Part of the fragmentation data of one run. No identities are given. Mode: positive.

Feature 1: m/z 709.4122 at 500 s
30-100%: 707.4006 709.4158 | 10-30%: 365.1393 | 0-10%: 87.0458 108.0882 146.1154 157.1214 175.1317 186.1226 225.0390 229.1406 233.1771 291.2221 333.0376 357.2650 397.3795 579.2802 651.3359 652.3289 653.3465 707.4873 707.5764

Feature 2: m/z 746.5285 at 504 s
30-100%: 99.0794 117.0913 175.1340 186.1231 215.1451 233.1755 273.1864 447.2939 505.3371 621.4232 737.4999 | 10-30%: 157.1202 244.1657 291.2141 302.2072 331.2313 360.2518 389.2508 563.3743 622.4194 679.4584 743.5389

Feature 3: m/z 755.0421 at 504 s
30-100%: 117.0912 505.3327 755.0419 | 10-30%: 157.1021 175.1302 186.1256 215.1465 233.1750 244.1666 273.1866 302.2100 302.7096 313.1976 360.7454 389.2474 447.3014 563.3762 621.4145 737.4999 746.5278 752.5667 753.0734

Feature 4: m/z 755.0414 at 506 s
30-100%: 755.0427 | 10-30%: 117.0898 157.1225 175.1315 186.1244 215.1435 233.1759 244.1646 273.1876 302.2084 331.2279 389.2484 447.2920 505.3387 563.3784 621.4227 622.4185 679.4665 737.4940 746.5192 747.0317 752.5504

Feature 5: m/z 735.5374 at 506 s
30-100%: 99.0791 117.0907 166.1272 175.1323 204.1545 233.1745 291.2167 | 10-30%: 87.0428 101.0952 108.0866 115.0766 137.1045 157.1203 159.1345 195.1523 262.1998 309.2246 320.2412 425.3013 438.2887 599.4286 733.5429

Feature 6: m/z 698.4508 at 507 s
30-100%: 695.9691 698.4492 | 10-30%: 87.0437 696.4719 | 0-10%: 81.0309 101.0985 203.1223 229.1364 258.1637 273.1978 316.2011 337.1081 670.4618 675.4407 688.5005 694.9229 694.9733 695.4919 695.5394 695.6569 695.8768 696.5406

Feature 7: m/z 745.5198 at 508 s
30-100%: 81.0309 99.0800 115.0745 117.0903 175.1314 186.1231 214.1375 215.1446 233.1773 244.1651 272.1801 273.1837 291.2163 387.2326 389.2509 447.2953 563.3785 743.0045 743.1833 743.5195 745.5140 | 10-30%: 302.2056

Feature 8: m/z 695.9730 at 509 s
30-100%: 87.0434 693.4963 695.9826 | 10-30%: 145.0850 171.1387 203.1294 211.1656 229.1441 258.1653 261.1689 273.1884 337.0945 412.2804 417.2522 475.2790 476.2841 646.9124 649.4276 692.5397 694.0009 | 0-10%: 102.1003 200.1159

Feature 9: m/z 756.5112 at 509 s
30-100%: 756.5145 | 10-30%: 117.0905 273.1872 754.5444 | 0-10%: 99.0779 101.0959 115.0739 175.1324 186.1240 215.1487 233.1741 244.1636 302.2041 389.2561 447.3018 505.3337 621.4249 679.4691 753.4860 753.5645 754.0324 754.4875

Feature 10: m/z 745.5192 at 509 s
30-100%: 115.0746 117.0899 175.1333 185.1167 186.1219 215.1396 233.1753 244.1664 302.2071 389.2564 445.2716 447.2944 503.3206 505.3370 742.4991 743.0011 743.5021 745.5133 | 10-30%: 99.0796 101.0940 273.1886 561.3633

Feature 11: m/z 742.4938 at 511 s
30-100%: 742.4956 | 10-30%: 87.0422 115.0765 117.0900 175.1333 233.1762 244.1706 273.1899 337.1071 563.3748 621.4219 740.0156 740.5154 | 0-10%: 186.1234 258.1692 389.2447 397.3825 448.2929 503.3098 719.4778 739.5158 739.8977

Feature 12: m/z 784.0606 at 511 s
30-100%: 99.0797 117.0906 781.5814 784.0582 | 10-30%: 101.0677 233.1809 244.1665 245.1765 251.1231 331.7359 389.2717 429.2902 445.2380 487.3233 506.3578 563.9365 621.4190 737.5031 775.5560 776.0415 780.4493 782.4675

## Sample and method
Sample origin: Homo sapiens
Mass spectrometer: maXis
Run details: material: feces
Dataset: Danone fermentation study
